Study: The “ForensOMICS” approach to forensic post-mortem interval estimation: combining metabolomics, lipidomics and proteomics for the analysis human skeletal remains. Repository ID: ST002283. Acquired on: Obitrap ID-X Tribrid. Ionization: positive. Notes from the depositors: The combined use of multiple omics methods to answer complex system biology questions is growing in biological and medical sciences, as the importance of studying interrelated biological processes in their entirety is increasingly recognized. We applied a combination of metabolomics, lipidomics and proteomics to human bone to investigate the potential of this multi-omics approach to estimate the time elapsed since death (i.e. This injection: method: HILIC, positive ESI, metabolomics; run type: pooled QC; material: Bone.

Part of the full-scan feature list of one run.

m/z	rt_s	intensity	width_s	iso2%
609.3854	439	9.1e4	2	-
842.0230	439	9.1e4	5	-
349.1826	439	8.6e4	9	-
746.5285	439	8.0e4	3	-
636.7780	439	8.0e4	5	-
702.5023	439	7.9e4	7	-
670.3503	439	7.8e4	4	-
880.6126	439	7.3e4	6	-
240.1797	439	7.1e4	17	-
741.4642	439	7.0e4	6	-
224.1274	439	6.8e4	5	-
524.7072	439	6.4e4	10	-
553.7228	439	6.4e4	6	-
668.9819	439	6.4e4	2	-
437.2346	439	6.3e4	11	-
651.1191	439	6.2e4	5	-
680.9891	439	6.1e4	4	-
312.1544	439	6.1e4	5	-
754.4712	439	6.0e4	3	-
640.4016	439	5.9e4	2	-
673.4947	439	5.7e4	3	-
408.3675	439	5.7e4	5	-
583.4081	439	5.4e4	8	-
344.2033	439	5.2e4	3	-
378.3574	439	5.2e4	5	-
173.4614	440	2.0e5	3	-
656.5271	440	7.7e4	3	-
603.1606	440	6.0e4	4	-
270.1915	440	6.0e4	3	-
651.2995	440	5.5e4	3	-
572.2309	441	2.0e5	4	-
595.3075	441	8.1e4	5	-
141.0766	442	2.8e5	5	-
173.1027	442	1.0e5	5	-
443.2240	442	6.1e4	8	-
656.3011	442	5.6e4	3	-
424.2185	442	5.5e4	5	-
441.2085	443	5.4e4	5	-
313.1497	443	6.9e4	8	-
366.2020	443	6.1e4	5	-
115.0862	444	1.5e5	5	-
295.1754	444	5.1e4	4	-
129.1018	445	3.4e5	2	-
476.2127	446	7.1e4	5	-
385.2441	447	7.4e4	4	-
229.1651	447	6.7e4	4	-
387.2597	447	9.6e4	5	-
199.1070	447	6.4e4	5	-
734.0174	450	2.4e5	3	-
660.4826	450	1.8e5	3	-
616.4561	450	1.7e5	5	-
535.8998	450	1.5e5	4	-
550.4177	450	1.3e5	2	-
270.1915	450	1.2e5	4	-
143.1174	450	1.2e5	4	-
775.9839	450	1.1e5	3	-
857.5951	450	1.1e5	3	-
740.4613	450	1.1e5	3	-
992.7423	450	1.0e5	7	-
592.7522	450	1.0e5	2	-
582.0352	450	9.0e4	3	-
964.7103	450	8.7e4	4	-
565.3592	450	8.2e4	3	-
756.5317	450	7.7e4	3	-
504.3365	450	7.6e4	11	-
299.2066	450	7.4e4	2	-
861.6683	450	7.1e4	3	-
622.1027	450	6.9e4	3	-
666.3546	450	6.9e4	2	-
370.2442	450	6.1e4	5	-
305.1563	450	5.6e4	3	-
673.4944	450	5.6e4	6	-
511.8277	450	5.5e4	6	-
422.3834	450	5.5e4	3	-
636.7018	450	5.4e4	5	-
842.0223	450	5.3e4	12	-
749.0339	450	5.2e4	3	-
792.0588	450	3.3e5	2	-
200.1387	450	2.5e5	4	-
756.0298	450	2.3e5	2	-
665.4172	450	2.1e5	3	-
753.4688	450	2.0e5	2	-
372.2588	450	1.9e5	2	-
552.3504	450	1.7e5	2	-
638.4693	450	1.7e5	4	-
814.0718	450	1.7e5	4	-
777.5418	450	1.6e5	4	-
328.2320	450	1.6e5	4	-
548.3916	450	1.6e5	3	-
792.5609	450	1.6e5	2	-
712.5061	450	1.5e5	2	-
582.2900	450	1.5e5	4	-
731.9581	450	1.5e5	2	-
696.4355	450	1.5e5	3	-
709.9447	450	1.5e5	2	-
326.3771	450	1.4e5	3	-
460.3107	450	1.4e5	3	-
538.0091	450	1.3e5	3	-
668.4804	450	1.3e5	3	-
534.0507	450	1.3e5	2	-
